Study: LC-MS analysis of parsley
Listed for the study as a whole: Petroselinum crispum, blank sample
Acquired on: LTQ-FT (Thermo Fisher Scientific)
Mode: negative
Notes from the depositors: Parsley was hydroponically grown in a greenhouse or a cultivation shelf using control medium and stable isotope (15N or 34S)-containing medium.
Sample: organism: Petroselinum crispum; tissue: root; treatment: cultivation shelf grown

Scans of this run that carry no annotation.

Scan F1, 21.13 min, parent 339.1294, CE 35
(161.0227, 0.091) (207.1011, 1.000) (233.0442, 0.025)

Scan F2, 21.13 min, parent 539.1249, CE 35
(199.1000, 0.144) (320.3415, 0.774) (353.1617, 0.436) (358.0206, 0.115) (364.2703, 0.162) (394.2871, 0.272) (410.3352, 1.000) (434.9736, 0.091) (446.9193, 0.978) (449.0718, 0.207)
(479.3162, 0.298) (493.3232, 0.434) (494.0362, 0.240) (501.3063, 0.330) (521.4673, 0.136)

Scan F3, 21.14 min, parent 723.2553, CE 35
(383.1717, 1.000) (384.3427, 0.041) (385.2454, 0.027)

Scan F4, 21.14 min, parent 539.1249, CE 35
(200.0969, 0.365) (253.1803, 0.178) (306.7881, 0.208) (348.9304, 0.243) (350.0088, 0.096) (383.0352, 0.516) (408.1797, 0.470) (429.1974, 0.381) (478.2564, 0.331) (494.3686, 0.125)
(495.8962, 0.109) (504.3548, 1.000) (510.3857, 0.138) (521.9565, 0.526)

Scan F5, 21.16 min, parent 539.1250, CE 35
(199.0258, 1.000) (331.1466, 0.088) (349.1191, 0.131) (394.0834, 0.076) (405.4241, 0.121) (409.0531, 0.055) (410.2116, 0.166) (420.0923, 0.378) (478.9178, 0.036) (493.2111, 0.173)
(495.2297, 0.331) (501.2510, 0.253) (503.3218, 0.228) (519.4654, 0.141) (521.2405, 0.248)

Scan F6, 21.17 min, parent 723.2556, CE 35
(383.1920, 1.000) (384.1901, 0.058)

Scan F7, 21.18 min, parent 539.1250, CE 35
(200.0782, 0.227) (246.0465, 0.094) (281.2266, 0.296) (333.3264, 1.000) (349.9940, 0.556) (387.9756, 0.107) (390.1723, 0.073) (410.4174, 0.224) (424.1635, 0.299) (426.4093, 0.161)
(436.1119, 0.584) (450.4736, 0.422) (453.9545, 0.770) (479.9437, 0.128) (522.3022, 0.152)

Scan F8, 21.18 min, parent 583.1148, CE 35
(197.9425, 0.102) (241.2594, 0.093) (263.0253, 0.023) (406.8675, 0.045) (409.4598, 0.041) (437.1722, 0.799) (453.0943, 0.146) (454.0292, 0.039) (462.1976, 0.041) (479.2610, 0.030)
(495.3131, 0.096) (512.0724, 0.083) (519.1618, 0.385) (519.7855, 0.036) (536.0273, 0.038) (537.3614, 0.094) (538.3094, 0.053) (563.2620, 1.000)

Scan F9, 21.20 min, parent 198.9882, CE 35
(154.9055, 1.000)

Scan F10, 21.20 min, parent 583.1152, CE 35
(236.7762, 0.024) (265.7076, 0.034) (375.1697, 0.103) (437.2559, 0.601) (451.4796, 0.109) (478.1173, 0.045) (495.5386, 0.063) (519.3660, 0.354) (536.2579, 0.129) (537.2255, 0.496)
(539.2230, 0.078) (547.4881, 0.075) (563.3014, 1.000) (565.3381, 0.047)

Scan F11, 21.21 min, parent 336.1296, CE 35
(126.8988, 0.074) (127.8974, 0.095) (129.0773, 0.044) (157.1388, 0.028) (175.0252, 0.027) (210.1498, 0.087) (248.9041, 0.035) (253.9805, 0.207) (277.1523, 0.501) (293.1049, 1.000)
(309.1732, 0.026) (319.3326, 0.034)

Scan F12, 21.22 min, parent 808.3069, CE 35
(383.0434, 1.000) (384.2236, 0.719) (385.3981, 0.112) (468.2982, 0.405) (673.7742, 0.148) (674.6862, 0.259) (675.8743, 0.181) (702.2379, 0.443) (745.2603, 0.229) (778.2183, 0.247)
